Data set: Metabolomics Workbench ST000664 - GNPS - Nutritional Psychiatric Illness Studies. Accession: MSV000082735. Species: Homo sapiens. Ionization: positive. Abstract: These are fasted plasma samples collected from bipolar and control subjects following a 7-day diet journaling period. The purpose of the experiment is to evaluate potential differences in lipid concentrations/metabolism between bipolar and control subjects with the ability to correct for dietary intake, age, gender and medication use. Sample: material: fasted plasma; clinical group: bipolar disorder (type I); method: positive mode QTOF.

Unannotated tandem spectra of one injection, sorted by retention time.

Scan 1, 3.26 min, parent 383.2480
383.2488 [18], 365.3139 [1], 342.2368 [1], 341.2329 [19],
327.2107 [1], 324.2232 [3], 323.2234 [100], 322.1913 [1],
309.2090 [5]

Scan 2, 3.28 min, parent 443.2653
443.2664 [62], 401.2692 [1], 401.2530 [3], 383.2450 [31],
341.2343 [20], 327.2195 [10], 324.2289 [4], 323.2248 [100],
309.2096 [65], 308.2215 [1]

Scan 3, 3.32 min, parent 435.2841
400.3450 [53], 400.3224 [66], 375.2484 [26], 314.9803 [35],
195.0396 [93], 165.0303 [84], 127.0188 [100], 116.9689 [75]

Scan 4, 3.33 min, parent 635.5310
635.5259 [100], 575.2949 [2], 575.2746 [2], 517.2517 [12],
351.3119 [2], 329.2433 [19], 293.0020 [2], 254.1621 [1],
232.9815 [3], 59.0626 [11]

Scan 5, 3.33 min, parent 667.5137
667.5152 [100], 607.4905 [35], 473.3386 [1], 401.2751 [2],
383.2443 [9], 341.2325 [10], 327.2173 [4], 323.2262 [45],
309.2105 [16], 217.0168 [2]

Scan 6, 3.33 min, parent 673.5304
673.5298 [55], 615.4065 [3], 613.4949 [4], 548.0300 [2],
389.2660 [5], 367.2795 [16], 329.2422 [100], 315.2355 [2],
253.0877 [3], 195.0330 [2]

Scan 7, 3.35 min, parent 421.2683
339.2109 [10], 339.1957 [8], 314.0043 [4], 300.9867 [13],
275.0149 [7], 256.9990 [23], 195.0385 [11], 169.0260 [100],
113.0015 [27], 59.0607 [5]

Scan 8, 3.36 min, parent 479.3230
479.3230 [100], 461.3312 [5], 419.2307 [5], 375.1531 [2],
323.2217 [11], 314.9835 [4], 309.2102 [8], 285.1331 [2],
195.0370 [7], 59.0630 [37]

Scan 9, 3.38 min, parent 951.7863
951.7823 [21], 891.5046 [3], 889.4620 [3], 667.5163 [100],
667.3138 [4], 666.3389 [6], 607.4972 [15], 341.2302 [3],
323.2232 [5], 309.2090 [7]

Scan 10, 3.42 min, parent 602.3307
602.3275 [100], 542.1494 [27], 482.2003 [16], 408.3065 [99],
294.1736 [13], 266.1714 [28], 250.1756 [59], 249.1664 [13],
221.1756 [48], 217.0163 [64]

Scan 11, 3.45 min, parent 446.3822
446.3773 [100], 429.3889 [21], 411.3725 [17], 411.3558 [14],
405.2961 [21], 405.2161 [37], 309.2105 [25], 281.2452 [42],
165.0962 [16], 59.0620 [99]

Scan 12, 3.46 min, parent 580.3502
580.3529 [27], 562.4914 [24], 562.4133 [3], 545.4811 [2],
545.4366 [7], 527.4050 [2], 520.3322 [3], 195.0355 [100],
134.9784 [2], 116.9685 [10]

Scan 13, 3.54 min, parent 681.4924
681.4900 [100], 672.9776 [5], 672.9661 [5], 664.4429 [29],
621.2330 [5], 565.2811 [5], 423.2084 [4], 341.3484 [8],
177.1075 [13], 133.0852 [7]

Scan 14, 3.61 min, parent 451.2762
451.2804 [100], 434.3745 [8], 416.3474 [21], 408.9729 [7],
390.9710 [45], 342.3218 [3], 342.3022 [5], 214.9458 [5],
195.0313 [8], 59.0627 [55]

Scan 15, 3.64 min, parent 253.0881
253.0917 [10], 195.0372 [100], 152.9876 [2], 134.9785 [4],
116.9683 [59], 114.9517 [2], 88.9397 [2], 59.0636 [36]

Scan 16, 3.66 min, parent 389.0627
389.0644 [7], 371.0516 [23], 195.0358 [100], 152.9877 [2],
134.9775 [4], 116.9681 [26]

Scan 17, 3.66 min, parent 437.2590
437.2544 [100], 419.3488 [29], 389.2232 [7], 256.9678 [46],
149.0256 [9], 59.0768 [7], 59.0633 [28]

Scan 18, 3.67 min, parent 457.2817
457.2816 [94], 397.2632 [14], 396.9913 [4], 367.2561 [2],
341.2366 [19], 324.2267 [2], 323.2243 [100], 314.9829 [3],
301.1396 [2], 130.9998 [1]

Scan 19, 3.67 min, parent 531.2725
531.2719 [100], 471.0984 [3], 411.1766 [13], 397.1964 [6],
337.1472 [6], 243.0845 [10], 195.0305 [7], 133.0666 [7],
119.0859 [47], 59.0654 [4]

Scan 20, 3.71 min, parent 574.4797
574.4755 [83], 557.4503 [100], 539.4550 [6], 539.4348 [11],
487.3703 [5], 473.3589 [13], 455.3481 [6], 373.3069 [4],
279.2312 [18], 277.2124 [20]

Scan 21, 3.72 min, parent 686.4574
686.4570 [100], 557.3130 [15], 501.2500 [19], 445.1840 [38],
431.0923 [2], 355.0734 [2], 335.1851 [8], 279.1223 [22],
219.1730 [3], 173.0697 [1]

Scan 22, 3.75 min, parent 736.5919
557.4413 [100], 378.3468 [20], 378.2890 [98], 377.3439 [29],
361.3217 [31], 360.3174 [53], 359.3145 [35], 343.3111 [19],
342.3076 [34], 341.3040 [28]

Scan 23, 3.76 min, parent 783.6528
783.6565 [100], 765.5284 [1], 723.5449 [9], 723.3853 [3],
425.3291 [3], 425.3015 [14], 425.2199 [2], 323.2183 [3],
184.0708 [13], 59.0616 [9]

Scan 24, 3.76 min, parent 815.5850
815.5897 [100], 755.5672 [41], 681.5335 [11], 663.5233 [10],
475.2906 [2], 457.2819 [96], 415.2716 [5], 397.2619 [11],
341.2362 [4], 323.2250 [24]

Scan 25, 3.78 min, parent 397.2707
397.2714 [100], 380.2320 [8], 323.2287 [18], 150.0280 [1],
150.0207 [2], 149.0292 [5], 149.0204 [1], 102.0635 [2],
101.0589 [1], 71.0864 [1]

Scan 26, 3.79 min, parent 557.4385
557.4430 [83], 415.2659 [11], 397.2611 [6], 378.2875 [100],
341.3006 [5], 341.2333 [9], 323.2234 [25], 245.1586 [12],
223.0485 [8], 112.0307 [5]

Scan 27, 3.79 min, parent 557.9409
557.9436 [100], 416.2725 [6], 415.2666 [8], 378.7897 [91],
378.2867 [64], 341.3036 [7], 323.2217 [24], 245.1588 [11],
223.0488 [5], 131.0014 [4]

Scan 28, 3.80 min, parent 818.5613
818.5641 [100], 756.5659 [2], 755.5643 [5], 681.5348 [3],
663.5218 [2], 478.2664 [2], 460.2561 [63], 397.2605 [5],
341.2357 [2], 323.2250 [11]

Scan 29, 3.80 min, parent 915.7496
855.4716 [2], 821.4847 [2], 736.5919 [18], 557.9428 [4],
557.4388 [100], 481.1949 [2], 451.1768 [2], 378.7906 [2],
378.2860 [57], 323.2250 [2]

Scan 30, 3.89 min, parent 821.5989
761.5749 [13], 759.5583 [15], 613.2661 [26], 539.2360 [7],
463.2980 [80], 462.2627 [11], 461.2523 [6], 460.2636 [5],
403.2811 [29], 381.2969 [100]

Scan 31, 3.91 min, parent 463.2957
463.2924 [31], 446.1191 [7], 403.2840 [19], 389.2610 [2],
381.2970 [100], 341.0341 [2], 329.2388 [10], 253.0848 [3],
195.0375 [5], 104.9932 [7]

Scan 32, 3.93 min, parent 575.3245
575.3294 [31], 558.4539 [12], 558.4189 [4], 540.4549 [5],
539.4501 [4], 515.3182 [3], 515.2662 [3], 381.2948 [13],
217.0177 [100], 195.0375 [2]

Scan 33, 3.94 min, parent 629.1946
629.1892 [83], 446.1178 [35], 372.0999 [100], 371.0983 [64],
356.0705 [88], 355.0684 [78], 341.0166 [18], 281.0533 [22],
224.0632 [17], 223.0615 [26]

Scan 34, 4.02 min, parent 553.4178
553.4167 [64], 535.4739 [8], 517.4632 [15], 489.4684 [5],
457.2841 [6], 433.2368 [5], 323.2252 [7], 195.0348 [100],
116.9663 [6], 59.0626 [12]

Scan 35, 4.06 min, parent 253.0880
253.0881 [11], 195.0356 [100], 152.9885 [3], 134.9784 [5],
116.9679 [71], 114.9512 [3], 88.9371 [3], 59.0628 [36]

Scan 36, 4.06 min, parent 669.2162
669.2175 [100], 617.9995 [2], 609.1948 [3], 441.9734 [2],
195.0413 [2], 59.0624 [26]

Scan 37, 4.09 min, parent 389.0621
389.0664 [8], 371.0535 [21], 195.0362 [100], 152.9883 [1],
134.9784 [4], 116.9686 [29]

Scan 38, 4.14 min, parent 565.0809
371.0534 [100], 353.0443 [3], 329.0043 [16], 310.9926 [5],
268.9595 [1], 268.9435 [3], 195.0347 [30], 116.9697 [4]

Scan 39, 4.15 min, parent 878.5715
878.5712 [100], 749.4168 [22], 731.4161 [13], 693.3679 [17],
637.2939 [9], 583.3462 [6], 581.2327 [9], 527.2957 [18],
471.2304 [13], 415.1732 [12]

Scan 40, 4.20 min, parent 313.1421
239.0652 [12], 231.0783 [2], 205.0843 [20], 165.1294 [6],
149.0223 [100], 145.0682 [1], 91.0549 [59], 59.0644 [6],
57.0699 [2]

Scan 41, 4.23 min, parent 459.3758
459.3759 [53], 442.3585 [5], 399.9742 [5], 396.9920 [8],
371.1862 [3], 342.2359 [3], 325.2302 [12], 324.2237 [3],
256.9633 [4], 59.0626 [100]

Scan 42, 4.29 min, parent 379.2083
362.3340 [34], 326.2148 [8], 318.9651 [24], 275.0133 [7],
256.9596 [29], 249.0762 [11], 217.0239 [60], 217.0100 [32],
214.9531 [76], 149.0231 [100]

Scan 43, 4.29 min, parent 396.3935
396.3944 [73], 379.3604 [7], 379.2999 [12], 379.2104 [45],
261.1528 [16], 249.0780 [12], 149.0232 [79], 121.0298 [5],
101.0595 [13], 59.0632 [100]

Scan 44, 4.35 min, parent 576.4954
576.4921 [63], 559.4689 [100], 541.4587 [12], 523.4427 [6],
447.3399 [4], 375.3211 [3], 279.2319 [65], 209.1547 [4],
137.1324 [3], 95.0871 [3]

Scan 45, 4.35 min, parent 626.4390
626.4366 [100], 564.2246 [5], 441.2277 [6], 385.1603 [13],
331.2230 [7], 275.1637 [10], 219.1684 [5], 219.1007 [12],
201.0889 [5], 159.0794 [8]

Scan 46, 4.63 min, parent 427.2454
427.2510 [100], 410.2236 [1], 329.1395 [3], 265.0759 [2],
261.0798 [4], 247.0636 [9], 194.9973 [4], 180.9822 [3],
179.0018 [18], 164.9850 [11]

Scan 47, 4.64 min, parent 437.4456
437.4450 [39], 395.3140 [2], 395.2951 [2], 377.2910 [33],
376.2870 [5], 375.2758 [2], 195.0361 [2], 100.1137 [100],
83.0866 [7], 59.0632 [2]

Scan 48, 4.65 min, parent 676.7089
339.3449 [96], 338.3416 [100], 322.3178 [12], 321.3146 [12],
304.3074 [5], 303.3057 [5], 149.1319 [1], 135.1167 [1]

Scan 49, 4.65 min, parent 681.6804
681.6772 [24], 664.4509 [8], 608.3929 [1], 344.3497 [100],
343.3482 [2], 339.3453 [2], 59.0617 [1]

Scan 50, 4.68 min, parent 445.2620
445.2682 [11], 427.2523 [100], 387.1031 [5], 261.0880 [5],
247.0656 [11], 180.9770 [6], 179.0020 [16], 174.1440 [4],
164.9864 [11], 59.0621 [5]

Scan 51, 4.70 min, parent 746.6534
746.6587 [13], 409.3275 [100], 360.3233 [41]

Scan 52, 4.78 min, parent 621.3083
621.3046 [100], 565.2442 [38], 509.1822 [58], 453.1208 [21],
433.1520 [5], 397.0587 [5], 335.1766 [13], 279.1142 [13],
271.2055 [10], 223.0519 [13]

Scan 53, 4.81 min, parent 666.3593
666.3625 [100], 621.3057 [69], 565.2480 [7], 509.1797 [11],
453.1293 [1], 453.1109 [2], 335.1731 [2], 279.1142 [2],
271.2076 [2], 223.0474 [1]

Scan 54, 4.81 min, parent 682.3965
622.3082 [100], 621.3054 [21], 566.2514 [17], 565.2452 [6],
510.1842 [22], 509.1805 [11], 454.1280 [4], 453.1250 [4],
335.1767 [4], 59.0640 [4]

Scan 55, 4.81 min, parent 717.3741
717.3745 [100], 644.2983 [69], 622.3119 [6], 184.0738 [27],
97.0776 [50]

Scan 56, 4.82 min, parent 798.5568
798.5565 [100], 780.5469 [95], 719.2679 [2], 700.5602 [3],
184.0735 [31]

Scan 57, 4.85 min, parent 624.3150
624.3151 [100], 568.2539 [16], 567.2452 [5], 512.1910 [19],
511.1906 [12], 510.1867 [3], 456.1311 [5], 455.1256 [3],
337.1860 [3], 224.0562 [3]

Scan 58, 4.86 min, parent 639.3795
622.3076 [100], 566.2472 [37], 565.2460 [8], 510.1862 [34],
509.1830 [18], 454.1255 [11], 453.1211 [8], 336.1812 [8],
335.1775 [7], 279.1156 [6]

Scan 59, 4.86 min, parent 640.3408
640.3376 [15], 623.3113 [100], 622.3102 [5], 567.2510 [20],
566.2476 [5], 511.1898 [22], 510.1864 [12], 455.1263 [5],
454.1248 [4], 336.1800 [3]

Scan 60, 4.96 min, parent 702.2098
702.2073 [100], 667.1753 [17], 643.2882 [55], 445.1205 [42],
429.0870 [53], 371.0993 [68], 355.0679 [69], 341.0155 [30],
281.0487 [20], 184.0737 [38]

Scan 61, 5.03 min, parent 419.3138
419.3121 [100], 293.1771 [10], 275.1665 [32], 167.0358 [3],
149.0237 [93], 127.1483 [22], 125.0650 [2], 85.1027 [24],
71.0873 [21], 57.0714 [5]

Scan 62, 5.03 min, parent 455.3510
455.3557 [100], 414.2701 [10], 397.3199 [6], 381.3154 [7],
335.0558 [22], 261.0985 [15], 149.0277 [3], 117.0440 [3],
117.0363 [7]

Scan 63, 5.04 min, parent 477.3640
477.3664 [100], 417.1664 [12], 309.1288 [2], 195.0351 [7],
59.0628 [68]

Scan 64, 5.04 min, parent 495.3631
495.3591 [100], 419.3509 [49], 375.3351 [2], 153.0569 [16],
125.0635 [5], 115.0385 [1], 59.0657 [3]

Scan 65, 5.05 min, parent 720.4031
720.4020 [100], 621.3197 [9], 621.2825 [3], 579.5475 [7],
466.3384 [4], 184.0754 [12], 100.1110 [14]

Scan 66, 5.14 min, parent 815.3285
815.3312 [100], 797.0418 [6], 755.3402 [3], 697.4972 [2],
621.0359 [6], 603.0222 [5], 427.0056 [3], 195.0355 [84],
184.0743 [3], 116.9683 [6]

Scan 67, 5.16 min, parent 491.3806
491.3840 [100], 456.3625 [51], 100.1078 [4], 59.0622 [48]

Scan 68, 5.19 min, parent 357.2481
357.2492 [100], 348.2411 [33], 284.2695 [8], 264.2673 [5],
240.0344 [5], 236.2366 [13], 222.0224 [5], 162.9456 [20],
136.9303 [4], 118.9206 [5]

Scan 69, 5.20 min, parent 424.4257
424.4208 [89], 407.3317 [10], 407.2897 [2], 364.2042 [9],
239.1475 [16], 169.1929 [3], 149.0194 [5], 133.0867 [2],
89.0623 [4], 59.0630 [100]

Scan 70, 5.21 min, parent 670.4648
670.4625 [62], 653.4329 [100], 519.3671 [83], 501.3704 [14],
501.3513 [8], 501.3325 [5], 385.2909 [60], 239.2355 [22],
135.0827 [4], 119.0857 [21]

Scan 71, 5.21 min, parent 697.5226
697.5200 [100], 638.4478 [35], 514.4562 [22], 492.4742 [1],
474.4615 [1], 146.9804 [1]

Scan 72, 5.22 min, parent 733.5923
733.5914 [14], 675.5374 [100], 184.0731 [26]

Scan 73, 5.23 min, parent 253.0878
253.0880 [11], 195.0365 [100], 152.9880 [2], 134.9792 [5],
116.9685 [74], 114.9518 [3], 88.9383 [4], 59.0637 [39]

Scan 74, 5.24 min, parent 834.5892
834.5879 [100], 816.5750 [99], 774.5151 [14], 654.5223 [6],
510.4859 [17], 492.4742 [94], 474.4665 [14], 264.2675 [6],
236.2367 [20], 184.0744 [3]

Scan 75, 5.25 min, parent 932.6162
932.6198 [99], 915.5901 [71], 915.5527 [8], 897.5714 [36],
872.4690 [11], 859.5305 [46], 841.5298 [12], 803.4780 [20],
785.4562 [9], 259.1687 [100]

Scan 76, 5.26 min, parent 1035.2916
1035.2885 [58], 698.5276 [77], 697.5556 [6], 697.5186 [100],
697.4996 [31], 639.4572 [16], 638.4837 [3], 638.4493 [18],
638.4205 [9], 514.4531 [11]

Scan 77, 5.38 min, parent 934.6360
934.6351 [100], 805.4844 [9], 749.4211 [26], 731.4116 [11],
693.3597 [17], 675.3492 [7], 637.2983 [11], 581.2366 [7],
527.2979 [14], 471.2363 [8]

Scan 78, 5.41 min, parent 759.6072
701.5566 [100], 683.5534 [1], 184.0735 [28]

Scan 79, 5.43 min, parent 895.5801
895.5871 [15], 810.5404 [1], 723.5287 [1], 701.5543 [100],
184.0734 [17]

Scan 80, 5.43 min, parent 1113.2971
1113.2957 [100], 1082.3291 [4], 1082.2979 [11], 802.5021 [12],
724.5446 [12], 724.5138 [3], 723.5358 [76], 664.5064 [3],
664.4619 [12], 540.4799 [5]

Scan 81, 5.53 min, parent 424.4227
424.4250 [36], 407.3406 [3], 364.7621 [4], 364.2606 [13],
355.2513 [7], 239.1589 [1], 239.1430 [8], 149.0232 [3],
133.0869 [4], 59.0630 [100]

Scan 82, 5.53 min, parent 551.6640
551.6658 [100], 536.4133 [4], 469.3607 [53], 416.3359 [3],
341.0150 [4], 133.0838 [4], 59.0628 [31]

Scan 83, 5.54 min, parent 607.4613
607.4574 [100], 548.3231 [3], 547.3618 [17], 547.3444 [2],
529.3234 [2], 413.2672 [15], 371.0574 [8], 217.0222 [19],
195.0265 [2], 59.0631 [15]

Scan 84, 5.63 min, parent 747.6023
747.5983 [100], 745.2245 [2], 729.5878 [12], 711.5199 [2],
689.5557 [92], 648.4862 [2], 644.4241 [2], 465.3657 [2],
184.0739 [61], 125.0023 [2]

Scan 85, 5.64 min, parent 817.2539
817.2502 [100], 759.5626 [5], 752.5261 [3], 371.0436 [2],
195.0391 [1], 184.0729 [5], 59.0623 [18]

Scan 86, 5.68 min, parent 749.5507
749.5511 [100], 730.5305 [1], 713.5024 [1], 691.5812 [1],
691.5440 [1], 690.4757 [21], 566.4880 [16], 185.0766 [1],
184.0744 [3]

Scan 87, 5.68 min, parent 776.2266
776.2247 [100], 754.5343 [16], 730.5309 [36], 717.4453 [83],
593.4565 [71], 445.1160 [21], 371.1007 [29], 355.0666 [30],
341.0180 [18], 184.0736 [29]

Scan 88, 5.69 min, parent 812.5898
812.5887 [35], 754.5329 [100], 752.5244 [1], 627.5333 [6],
184.0735 [13]

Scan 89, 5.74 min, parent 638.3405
638.3365 [18], 621.3021 [100], 565.2410 [17], 509.1823 [22],
453.1181 [5], 335.1816 [4], 279.1119 [4], 271.2053 [3],
223.0525 [3], 213.1634 [1]

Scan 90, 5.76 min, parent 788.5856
788.5876 [28], 730.5335 [100], 184.0731 [17]

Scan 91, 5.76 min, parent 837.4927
837.4901 [100], 752.5151 [60], 696.5075 [5], 693.4731 [3],
693.4408 [9], 652.5414 [5], 579.5233 [3], 577.5166 [26],
569.4446 [10], 184.0724 [3]

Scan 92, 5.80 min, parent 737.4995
678.4785 [100], 596.4725 [14], 554.4888 [76], 59.0626 [10]

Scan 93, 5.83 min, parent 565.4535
565.4542 [11], 489.3845 [6], 427.3461 [4], 371.0511 [100],
353.0509 [3], 329.0060 [14], 310.9929 [5], 268.9472 [5],
195.0354 [19], 116.9680 [3]

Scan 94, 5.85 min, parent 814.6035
814.5999 [17], 756.5473 [100], 184.0731 [13]

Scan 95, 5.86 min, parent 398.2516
337.2066 [17], 320.2019 [17], 320.1883 [23], 319.1952 [100],
293.1784 [2], 149.0311 [11], 86.0984 [9], 59.0614 [1]

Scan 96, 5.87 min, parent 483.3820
483.3865 [100], 409.3523 [7], 284.1859 [15], 283.1748 [2],
117.0370 [18], 99.0221 [2], 87.0244 [1], 61.0150 [4],
59.0603 [2]

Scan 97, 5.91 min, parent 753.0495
753.0399 [29], 743.4556 [20], 743.4395 [9], 725.5543 [100],
703.5721 [75], 666.4796 [34], 619.4969 [7], 619.4640 [25],
542.4927 [18], 184.0730 [54]

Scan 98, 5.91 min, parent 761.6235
761.6210 [12], 703.5698 [100], 685.5560 [1], 184.0738 [31]

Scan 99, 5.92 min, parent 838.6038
838.5987 [14], 780.5469 [100], 184.0735 [12]

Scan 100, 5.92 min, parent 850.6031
850.6024 [14], 792.5475 [100], 780.5342 [5], 703.5525 [1],
184.0734 [14]

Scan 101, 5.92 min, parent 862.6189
862.6160 [86], 844.6091 [99], 804.5463 [33], 802.5365 [5],
682.5573 [5], 538.5176 [16], 520.5055 [100], 502.4959 [15],
282.2796 [4], 264.2683 [33]

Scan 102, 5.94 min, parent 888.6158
888.6132 [17], 830.5627 [100], 628.5332 [14], 627.5334 [2],
184.0733 [9]

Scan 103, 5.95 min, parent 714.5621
704.5686 [5], 703.5721 [100], 685.5535 [1], 666.4819 [41],
573.4857 [48], 543.5043 [1], 542.4872 [26], 502.4858 [1],
184.0734 [35], 124.9988 [1]

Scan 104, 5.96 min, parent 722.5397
722.5448 [100], 693.5132 [1], 693.0104 [7], 682.4421 [3],
656.4218 [1], 520.5051 [8], 502.4943 [7], 462.7927 [1],
280.2632 [2], 184.0741 [2]

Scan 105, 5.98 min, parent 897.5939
897.5968 [19], 703.5712 [100], 685.5626 [1], 184.0735 [20]

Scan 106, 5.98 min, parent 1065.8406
1065.8459 [25], 726.5827 [2], 725.5498 [69], 714.5591 [2],
703.5704 [100], 685.5656 [2], 666.4841 [14], 542.4927 [3],
184.0732 [14]

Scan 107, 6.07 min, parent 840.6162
840.6164 [17], 782.5651 [100], 184.0737 [13]

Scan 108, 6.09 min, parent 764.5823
706.5331 [100], 623.5002 [73], 579.5305 [3], 337.2744 [5],
184.0737 [20]

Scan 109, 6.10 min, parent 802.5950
744.5482 [100], 743.4553 [14], 619.4660 [13], 597.4774 [1],
184.0736 [14]

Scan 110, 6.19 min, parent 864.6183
864.6159 [12], 806.5620 [100], 803.9711 [1], 184.0734 [11]

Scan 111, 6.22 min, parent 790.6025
790.5973 [20], 757.5575 [1], 756.5506 [1], 732.5489 [100],
404.3865 [1], 369.3492 [4], 184.0738 [17]

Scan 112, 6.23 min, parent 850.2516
850.2435 [100], 815.2072 [13], 645.4764 [6], 503.1048 [6],
445.1161 [21], 429.0862 [14], 371.1009 [29], 355.0663 [44],
341.0190 [12], 281.0491 [9]

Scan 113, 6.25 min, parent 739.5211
680.4961 [100], 598.4832 [7], 556.5045 [63], 184.0738 [8],
59.0633 [12]

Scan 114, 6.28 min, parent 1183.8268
1183.8282 [52], 828.5131 [11], 804.5488 [100], 792.5757 [10],
783.5795 [9], 783.5574 [17], 782.5608 [95], 780.5505 [16],
758.5631 [14], 184.0725 [13]

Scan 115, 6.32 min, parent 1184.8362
1184.8326 [59], 828.5485 [17], 806.5505 [10], 805.5507 [30],
804.5401 [63], 783.5670 [20], 782.5639 [100], 780.5508 [18],
758.5675 [18], 184.0736 [23]

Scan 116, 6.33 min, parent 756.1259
735.5462 [2], 733.5629 [3], 732.5494 [2], 185.0766 [6],
184.0730 [100], 125.0031 [3]

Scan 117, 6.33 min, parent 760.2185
758.1265 [5], 757.1252 [1], 497.3392 [1], 186.0778 [14],
185.0764 [40], 184.0732 [100], 125.0007 [6], 86.0982 [3]

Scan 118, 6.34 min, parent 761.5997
759.1335 [5], 187.0806 [5], 186.0780 [38], 185.0765 [49],
184.0736 [100], 125.0004 [3]
